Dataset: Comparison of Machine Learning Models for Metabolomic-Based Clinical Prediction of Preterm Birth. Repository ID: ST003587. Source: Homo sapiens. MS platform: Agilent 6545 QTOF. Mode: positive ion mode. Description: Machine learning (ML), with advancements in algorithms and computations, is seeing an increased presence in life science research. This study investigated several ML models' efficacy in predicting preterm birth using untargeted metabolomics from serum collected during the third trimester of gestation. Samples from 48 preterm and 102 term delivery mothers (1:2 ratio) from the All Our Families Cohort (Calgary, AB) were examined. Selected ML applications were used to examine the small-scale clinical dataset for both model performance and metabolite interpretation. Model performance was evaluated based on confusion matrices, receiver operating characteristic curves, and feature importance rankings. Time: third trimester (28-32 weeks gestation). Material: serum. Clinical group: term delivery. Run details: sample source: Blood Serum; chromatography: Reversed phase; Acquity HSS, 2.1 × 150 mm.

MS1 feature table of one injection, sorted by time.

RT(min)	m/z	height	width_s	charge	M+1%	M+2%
3.99	654.346	1.8e3	4	1	30	-
3.99	189.014	7.5e2	4	-	-	-
4.00	158.048	2.6e3	3	2	17	-
4.00	559.308	2.0e3	7	-	-	-
4.00	151.073	1.9e3	3	-	-	-
4.00	764.430	1.2e3	5	-	-	-
4.00	137.534	8.1e2	3	-	-	-
4.00	154.050	5.9e2	4	-	-	-
4.01	335.157	7.7e2	3	-	-	-
4.01	199.058	5.7e2	5	-	-	-
4.01	444.245	5.6e2	23	-	-	-
4.01	305.148	9.0e2	3	-	-	-
4.01	601.319	7.8e2	6	-	-	-
4.01	113.096	6.9e2	4	-	-	-
4.01	557.293	6.3e2	16	-	-	-
4.01	285.130	5.0e2	10	-	-	-
4.02	700.387	2.5e3	17	1	34	-
4.02	728.382	1.1e3	5	1	37	-
4.02	88.509	6.9e2	5	-	-	-
4.02	595.327	5.9e2	18	-	-	-
4.02	603.334	4.8e2	18	-	-	-
4.02	390.248	2.0e3	3	1	20	-
4.02	363.162	1.7e3	3	-	-	-
4.02	839.449	6.7e2	7	1	43	-
4.02	301.152	6.5e2	4	-	-	-
4.03	307.162	7.2e2	4	-	-	-
4.03	204.099	5.3e2	3	-	-	-
4.03	255.120	1.5e3	9	-	-	-
4.03	667.376	9.8e2	8	-	-	-
4.03	192.100	8.6e2	11	-	-	-
4.04	287.146	1.3e3	4	-	-	-
4.04	196.058	9.8e2	3	-	-	-
4.04	317.155	5.5e2	8	-	-	-
4.04	180.100	1.4e3	7	-	-	-
4.05	167.067	2.0e3	3	-	-	-
4.05	251.088	5.1e2	4	-	-	-
4.05	213.073	8.7e2	4	-	-	-
4.06	190.084	8.5e2	4	-	-	-
4.06	463.290	8.2e2	3	-	-	-
4.06	152.107	4.8e2	3	-	-	-
4.07	100.075	1.7e3	9	-	-	-
4.07	524.283	1.5e3	8	1	43	-
4.07	293.185	1.0e3	3	-	-	-
4.07	224.164	5.2e2	4	-	-	-
4.08	165.049	7.8e2	3	-	-	-
4.08	260.184	6.5e2	3	-	-	-
4.08	308.688	6.1e2	11	-	-	-
4.08	331.135	5.6e2	4	-	-	-
4.09	366.238	3.5e3	3	-	-	-
4.09	243.120	2.3e3	5	-	-	-
4.09	616.368	1.1e3	12	-	-	-
4.09	377.140	5.4e2	3	-	-	-
4.09	275.080	1.6e3	5	-	-	-
4.09	115.041	1.2e3	4	-	-	-
4.09	191.127	5.6e2	6	-	-	-
4.09	303.140	4.8e2	10	-	-	-
4.10	361.182	1.8e3	4	1	17	-
4.10	414.199	5.2e2	4	-	-	-
4.10	209.078	2.7e3	6	-	-	-
4.10	640.360	2.1e3	13	1	19	-
4.10	259.115	1.8e3	5	-	-	-
4.11	255.084	1.4e3	3	-	-	-
4.11	612.335	6.6e2	21	-	-	-
4.12	594.325	1.9e3	14	-	-	-
4.12	542.301	1.5e3	20	-	-	-
4.12	289.125	1.5e3	3	-	-	-
4.12	101.949	6.6e2	125	-	-	-
4.12	441.246	1.7e3	5	-	-	-
4.12	289.152	9.7e2	19	-	-	-
4.12	335.658	5.7e2	5	-	-	-
4.13	264.124	6.9e2	3	-	-	-
4.13	632.363	6.8e2	5	-	-	-
4.14	186.068	3.3e3	3	1	12	34
4.14	472.241	6.6e2	7	-	-	-
4.14	307.162	5.0e2	8	-	-	-
4.14	129.090	4.9e2	4	-	-	-
4.14	202.084	2.8e3	3	1	9	-
4.14	398.204	8.0e2	10	-	-	-
4.14	205.089	5.0e2	3	-	-	-
4.14	126.091	4.8e2	4	-	-	-
4.15	163.073	1.4e3	3	-	-	-
4.15	241.104	2.6e3	4	1	11	-
4.15	271.115	1.1e3	6	-	-	-
4.15	453.230	5.1e2	8	-	-	-
4.16	189.050	9.7e2	3	-	-	-
4.16	201.110	8.9e2	4	-	-	-
4.16	202.597	6.0e2	3	-	-	-
4.16	322.212	5.5e2	7	-	-	-
4.17	152.036	1.0e3	4	-	-	-
4.17	263.138	6.3e2	3	-	-	-
4.17	221.129	1.3e3	3	-	-	-
4.17	446.225	7.8e2	4	-	-	-
4.17	130.049	4.9e2	4	-	-	-
4.18	213.073	1.9e3	3	-	-	-
4.18	753.448	1.6e3	2	1	31	-
4.18	200.164	1.0e3	4	-	-	-
4.18	253.154	8.0e2	4	-	-	-
4.18	309.081	7.9e2	3	-	-	-
4.18	509.272	7.9e2	18	-	-	-
4.18	172.550	8.9e2	3	-	-	-
4.18	165.052	6.2e2	3	-	-	-
4.19	105.033	3.1e3	4	-	-	-
4.19	180.065	2.1e3	3	-	-	-
4.19	202.047	1.2e3	3	-	-	-
4.19	224.029	8.7e2	3	-	-	-
4.19	275.138	6.7e2	4	-	-	-
4.19	248.126	6.1e2	2	-	-	-
4.19	91.054	5.6e2	3	-	-	-
4.19	626.351	2.8e3	18	1	33	-
4.19	550.260	7.4e2	4	2	57	-
4.20	160.133	2.8e3	3	-	-	-
4.20	333.149	1.5e3	4	-	-	-
4.20	345.179	1.5e3	4	-	-	-
4.20	114.128	8.9e2	4	-	-	-
4.20	372.498	8.0e2	3	3	59	-
4.20	218.175	4.9e2	2	-	-	-
4.20	291.167	1.6e3	6	-	-	-
4.20	197.115	9.8e2	5	-	-	-
4.20	778.445	6.4e2	11	-	-	-
4.21	350.206	6.5e2	4	-	-	-
4.21	213.012	6.4e2	4	-	-	-
4.21	117.091	6.2e2	5	-	-	-
4.22	193.143	3.1e3	5	1	9	-
4.22	407.188	1.2e3	3	-	-	-
4.22	136.562	6.7e2	6	-	-	-
4.23	123.080	7.7e2	5	-	-	-
4.23	222.149	6.1e2	3	-	-	-
4.23	163.084	5.2e2	2	-	-	-
4.23	269.136	1.7e3	4	-	-	-
4.23	812.458	9.8e2	12	-	-	-
4.23	340.258	8.4e2	3	-	-	-
4.23	288.180	5.5e2	4	-	-	-
4.24	610.319	8.5e2	6	1	39	-
4.24	294.085	7.4e2	6	-	-	-
4.24	659.361	5.3e2	6	-	-	-
4.24	415.512	1.8e3	3	3	63	-
4.24	614.781	1.6e3	3	2	61	-
4.24	402.863	8.7e2	3	3	53	-
4.24	622.763	6.9e2	3	2	62	-
4.24	513.303	6.0e2	4	-	-	-
4.24	420.835	5.4e2	2	-	-	-
4.24	312.136	5.3e2	4	-	-	-
4.24	714.402	5.1e2	19	1	49	-
4.25	811.456	2.8e3	11	-	-	-
4.25	217.098	1.2e3	3	-	-	-
4.25	364.222	9.9e2	14	2	40	-
4.25	311.886	9.5e2	3	-	-	-
4.25	950.517	6.8e2	12	1	67	-
4.25	668.362	6.7e2	15	1	54	-
4.25	521.749	5.9e2	3	2	70	-
4.25	229.104	2.5e3	9	-	-	-
4.25	765.416	1.2e3	13	-	-	-
4.25	287.145	9.9e2	4	-	-	-
4.25	353.490	9.8e2	4	3	53	-
4.25	723.403	7.5e2	14	1	45	-
4.25	345.082	5.3e2	5	-	-	-
4.26	751.428	2.3e3	11	-	-	-
4.26	361.152	2.0e3	5	1	14	-
4.26	670.377	2.0e3	12	1	29	-
4.26	635.351	2.0e3	6	1	40	-
4.26	727.436	6.9e2	11	1	48	-
4.26	555.313	6.3e2	21	-	-	-
4.26	116.550	6.2e2	6	-	-	-
4.26	253.141	5.3e2	3	-	-	-
4.26	175.072	6.7e2	7	-	-	-
4.26	463.530	6.3e2	3	3	91	-
4.26	258.169	6.2e2	3	-	-	-
4.26	348.151	5.5e2	2	-	-	-
4.26	450.881	5.0e2	4	3	63	-
4.27	686.806	6.9e2	3	2	68	-
4.27	233.125	6.0e2	3	-	-	-
4.28	203.139	2.3e3	3	-	-	-
4.28	705.393	1.8e3	11	1	36	-
4.28	434.518	7.1e2	2	3	73	-
4.28	326.141	4.8e2	3	-	-	-
4.28	770.431	4.8e2	5	-	-	-
4.28	303.156	2.0e3	3	1	14	-
4.28	752.432	5.5e2	12	-	-	-
4.28	643.291	5.2e2	4	2	88	-
4.28	162.127	5.0e2	3	-	-	-
4.28	416.214	4.9e2	11	-	-	-
4.28	766.417	4.8e2	19	-	-	-
4.29	208.095	1.3e3	3	-	-	-
4.29	177.052	1.2e3	5	-	-	-
4.29	372.220	6.2e2	8	-	-	-
4.29	314.217	2.0e3	3	-	-	-
4.29	227.089	1.7e3	4	-	-	-
4.29	245.135	1.2e3	4	-	-	-
4.29	297.189	6.6e2	4	-	-	-
4.29	825.469	5.3e2	19	-	-	-
4.30	191.068	2.5e3	4	-	-	-
4.30	879.501	1.9e3	11	1	26	-
4.30	738.422	8.9e2	20	-	-	-
4.30	215.023	4.9e2	8	-	-	-
4.30	391.192	4.8e2	12	-	-	-
4.30	238.180	2.7e3	4	1	16	-
4.30	552.314	1.5e3	5	-	-	-
4.30	224.126	1.0e3	6	-	-	-
4.30	273.130	6.0e2	3	-	-	-
4.31	194.115	2.1e3	3	-	-	-
